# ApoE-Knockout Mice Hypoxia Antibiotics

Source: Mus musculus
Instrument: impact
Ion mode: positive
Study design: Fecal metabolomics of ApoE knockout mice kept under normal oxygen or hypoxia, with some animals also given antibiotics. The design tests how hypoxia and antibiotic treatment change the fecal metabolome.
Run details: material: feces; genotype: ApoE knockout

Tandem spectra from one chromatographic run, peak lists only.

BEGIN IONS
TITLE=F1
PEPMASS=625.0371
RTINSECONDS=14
393.969 5
413.975 5
415.973 5
475.994 6
477.989 9
540.006 19
541.009 6
558.016 7
622.029 100
623.032 38
END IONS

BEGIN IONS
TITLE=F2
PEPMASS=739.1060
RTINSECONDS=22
100.076 14
101.059 37
102.061 4
116.073 4
118.086 100
119.089 6
174.076 3
540.002 4
622.027 51
623.030 12
END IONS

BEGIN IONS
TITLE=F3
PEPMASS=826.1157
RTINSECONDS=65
144.077 5
146.061 9
188.071 59
189.075 8
204.081 4
205.096 22
540.011 9
622.027 100
623.030 22
624.032 6
END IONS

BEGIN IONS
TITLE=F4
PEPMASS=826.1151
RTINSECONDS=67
188.070 48
189.076 12
205.074 4
205.097 14
540.013 8
560.157 4
603.598 4
622.028 100
623.023 16
624.038 5
END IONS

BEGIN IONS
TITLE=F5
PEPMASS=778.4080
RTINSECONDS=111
147.112 23
215.142 23
234.122 55
262.119 40
263.144 27
333.178 37
375.200 47
404.213 47
776.400 30
778.408 100
END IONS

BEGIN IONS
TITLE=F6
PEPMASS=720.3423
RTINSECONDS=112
120.082 25
136.075 100
189.087 17
199.071 20
226.118 17
258.142 16
275.172 20
311.139 21
362.136 23
500.283 59
END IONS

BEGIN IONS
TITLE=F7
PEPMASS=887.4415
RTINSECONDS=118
183.114 70
200.139 94
228.135 96
258.112 100
311.143 58
339.165 92
357.178 70
468.210 98
485.235 92
887.438 82
END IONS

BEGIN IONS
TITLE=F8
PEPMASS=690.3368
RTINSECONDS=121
116.070 6
213.124 100
214.127 10
248.095 5
281.095 5
301.121 6
311.105 6
329.117 18
347.126 6
394.178 4
END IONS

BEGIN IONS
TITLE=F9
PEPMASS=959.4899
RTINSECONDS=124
216.098 14
228.134 13
229.118 10
246.145 14
295.139 19
313.150 24
375.203 10
412.218 9
430.229 100
431.231 27
END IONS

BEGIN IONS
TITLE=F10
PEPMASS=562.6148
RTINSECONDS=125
86.096 47
104.053 44
110.071 39
120.080 66
171.074 88
187.107 46
219.081 62
235.120 100
244.092 58
247.076 45
END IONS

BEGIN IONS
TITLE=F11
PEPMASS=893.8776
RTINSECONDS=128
126.022 6
297.152 8
337.253 23
462.265 100
463.267 42
464.269 7
480.276 32
481.278 12
498.290 15
499.292 6
END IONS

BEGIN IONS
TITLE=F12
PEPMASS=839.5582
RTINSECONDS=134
215.140 58
286.176 42
328.223 31
344.144 31
399.259 83
441.307 27
494.331 45
512.343 100
513.348 39
625.426 41
END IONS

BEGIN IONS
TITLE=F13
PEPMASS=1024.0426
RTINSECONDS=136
136.075 29
169.132 64
197.132 43
226.119 43
296.197 32
361.192 36
413.275 100
414.279 32
801.448 95
802.453 41
END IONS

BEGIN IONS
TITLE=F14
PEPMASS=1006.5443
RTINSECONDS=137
187.107 23
344.145 85
415.217 48
443.213 100
590.282 76
611.301 30
703.364 46
758.369 38
790.394 29
871.455 67
END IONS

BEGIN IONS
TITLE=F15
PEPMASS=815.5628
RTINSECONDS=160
335.237 14
353.247 40
354.251 10
355.262 29
356.266 9
371.258 30
372.262 9
373.273 10
389.268 100
390.270 31
END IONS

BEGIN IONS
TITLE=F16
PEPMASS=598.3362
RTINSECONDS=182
105.068 10
146.060 21
162.055 100
163.056 10
190.049 46
208.062 47
245.156 9
335.231 11
355.262 40
356.264 11
END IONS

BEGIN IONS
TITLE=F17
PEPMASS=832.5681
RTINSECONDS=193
216.063 7
268.263 8
299.257 100
300.261 21
379.222 12
422.267 28
423.267 7
440.276 72
441.279 16
442.282 4
END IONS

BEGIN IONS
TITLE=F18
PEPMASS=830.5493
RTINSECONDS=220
104.106 32
146.981 9
164.993 8
184.076 8
459.247 100
460.252 23
518.320 92
519.276 7
519.324 22
520.342 7
END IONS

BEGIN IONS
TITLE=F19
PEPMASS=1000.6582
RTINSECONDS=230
86.098 4
104.107 24
184.074 3
480.338 7
485.263 41
486.267 10
522.350 4
544.336 100
545.339 33
546.343 7
END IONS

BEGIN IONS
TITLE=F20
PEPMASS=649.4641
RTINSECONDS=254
87.050 2
133.090 2
335.217 11
336.219 3
337.232 14
338.240 2
353.233 2
376.349 2
564.445 2
649.463 100
END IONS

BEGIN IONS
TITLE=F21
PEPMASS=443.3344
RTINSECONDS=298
133.102 21
145.102 14
148.124 12
173.132 14
177.160 12
199.151 15
215.178 16
255.207 12
405.363 12
443.332 100
END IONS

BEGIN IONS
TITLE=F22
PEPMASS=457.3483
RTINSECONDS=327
94.081 10
107.043 10
109.107 12
163.147 9
204.151 10
219.138 11
219.174 36
220.181 11
237.173 19
457.348 100
END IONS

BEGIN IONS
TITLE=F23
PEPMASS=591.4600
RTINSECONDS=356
99.991 3
106.065 3
125.063 2
215.134 2
293.209 26
321.241 21
322.249 8
453.227 2
533.256 3
591.459 100
END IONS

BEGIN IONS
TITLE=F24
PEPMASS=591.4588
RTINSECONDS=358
153.096 3
163.075 3
237.139 3
293.209 25
294.210 8
321.241 25
322.241 6
504.486 3
534.259 5
591.459 100
END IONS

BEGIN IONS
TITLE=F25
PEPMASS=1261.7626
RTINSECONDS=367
126.055 4
138.054 5
144.066 5
186.076 37
187.080 4
204.087 58
205.089 6
222.101 3
366.139 100
367.144 17
END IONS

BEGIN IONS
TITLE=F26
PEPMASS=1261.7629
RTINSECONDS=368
138.055 5
144.065 6
168.066 11
186.076 40
187.080 6
204.087 81
205.090 11
366.140 100
367.144 20
572.521 9
END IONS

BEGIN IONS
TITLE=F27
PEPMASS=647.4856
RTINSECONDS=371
236.237 5
263.201 4
333.241 13
334.243 5
337.234 100
338.238 23
625.437 4
644.490 4
645.474 12
647.484 32
END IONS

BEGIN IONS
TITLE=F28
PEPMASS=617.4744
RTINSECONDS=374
319.223 49
320.230 38
331.957 53
393.972 43
475.992 35
477.986 41
540.007 69
615.458 41
615.578 48
617.478 100
END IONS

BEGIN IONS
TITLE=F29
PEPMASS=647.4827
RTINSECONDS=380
143.108 11
176.120 10
217.161 11
252.269 11
254.236 9
337.235 23
349.233 20
384.228 9
409.145 10
647.487 100
END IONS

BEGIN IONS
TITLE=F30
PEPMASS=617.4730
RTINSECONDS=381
184.076 7
319.223 100
320.226 16
321.238 60
322.243 15
475.998 11
477.989 9
540.007 12
558.015 8
617.474 32
END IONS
